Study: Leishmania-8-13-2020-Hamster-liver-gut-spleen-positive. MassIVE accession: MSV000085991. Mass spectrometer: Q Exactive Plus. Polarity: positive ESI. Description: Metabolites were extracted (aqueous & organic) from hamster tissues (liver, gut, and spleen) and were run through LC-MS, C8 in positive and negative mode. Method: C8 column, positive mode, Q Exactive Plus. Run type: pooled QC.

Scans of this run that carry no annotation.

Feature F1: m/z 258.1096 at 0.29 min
104.1073 (100)
258.1098 (33)
125.0000 (23)
86.0969 (18)
184.0734 (11)
60.0815 (9)
126.0663 (8)
98.9846 (2)
71.0736 (2)
140.0681 (1)

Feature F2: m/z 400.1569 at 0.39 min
132.0768 (100)
137.0459 (63)
90.0554 (28)
226.9416 (5)
86.0971 (4)
174.0384 (2)
244.9520 (2)
132.1024 (2)
269.0868 (1)
249.0142 (1)

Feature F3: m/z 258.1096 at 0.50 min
104.1074 (100)
258.1100 (30)
125.0000 (23)
86.0969 (18)
184.0734 (10)
60.0815 (8)
70.0657 (4)
98.9848 (3)
126.0661 (3)
84.0813 (2)

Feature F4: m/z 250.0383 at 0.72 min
136.0619 (100)
222.0437 (34)
56.9655 (27)
226.9223 (13)
240.0543 (12)
250.0392 (12)
224.9267 (8)
178.0543 (7)
84.9600 (6)
176.0384 (6)

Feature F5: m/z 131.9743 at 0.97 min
86.0969 (100)
122.0194 (25)
99.0036 (13)
90.9036 (5)
69.0705 (5)
97.0079 (3)
72.0813 (2)
90.0554 (1)
78.9976 (1)
80.9932 (1)

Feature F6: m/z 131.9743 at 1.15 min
86.0969 (100)
122.0194 (45)
99.0037 (24)
97.0081 (6)
90.9037 (5)
69.0705 (3)
90.0555 (2)
72.0814 (2)
78.9977 (2)
80.9933 (1)

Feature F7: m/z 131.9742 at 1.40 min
86.0969 (100)
122.0194 (71)
99.0037 (38)
97.0080 (9)
90.9037 (8)
69.0706 (5)
78.9976 (3)
90.0554 (3)
104.0089 (2)
114.0551 (2)

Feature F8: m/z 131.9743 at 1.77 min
122.0194 (100)
86.0969 (95)
99.0037 (58)
97.0080 (13)
90.9036 (11)
78.9977 (4)
80.9932 (3)
69.0705 (3)
90.0551 (3)
60.9872 (3)

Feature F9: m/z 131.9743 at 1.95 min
122.0194 (100)
86.0969 (82)
99.0036 (55)
97.0079 (10)
90.9037 (5)
69.0704 (5)
78.9974 (4)
80.9932 (4)
86.0606 (3)
90.0555 (3)

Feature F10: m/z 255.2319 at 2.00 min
69.0705 (100)
57.0706 (81)
55.0550 (77)
81.0705 (71)
83.0859 (62)
71.0862 (62)
97.1016 (61)
84.0812 (61)
219.2104 (58)
95.0859 (52)

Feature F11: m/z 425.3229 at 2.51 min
425.3230 (100)
70.0657 (10)
84.0812 (6)
86.0968 (5)
110.0716 (4)
148.9045 (3)
281.1014 (3)
141.9436 (3)
93.0693 (3)
238.1868 (3)

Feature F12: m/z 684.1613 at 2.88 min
656.1688 (100)
638.1560 (25)
594.1689 (24)
521.1401 (12)
498.1492 (10)
184.0732 (5)
612.1774 (5)
72.9086 (5)
626.1572 (4)
86.0970 (2)
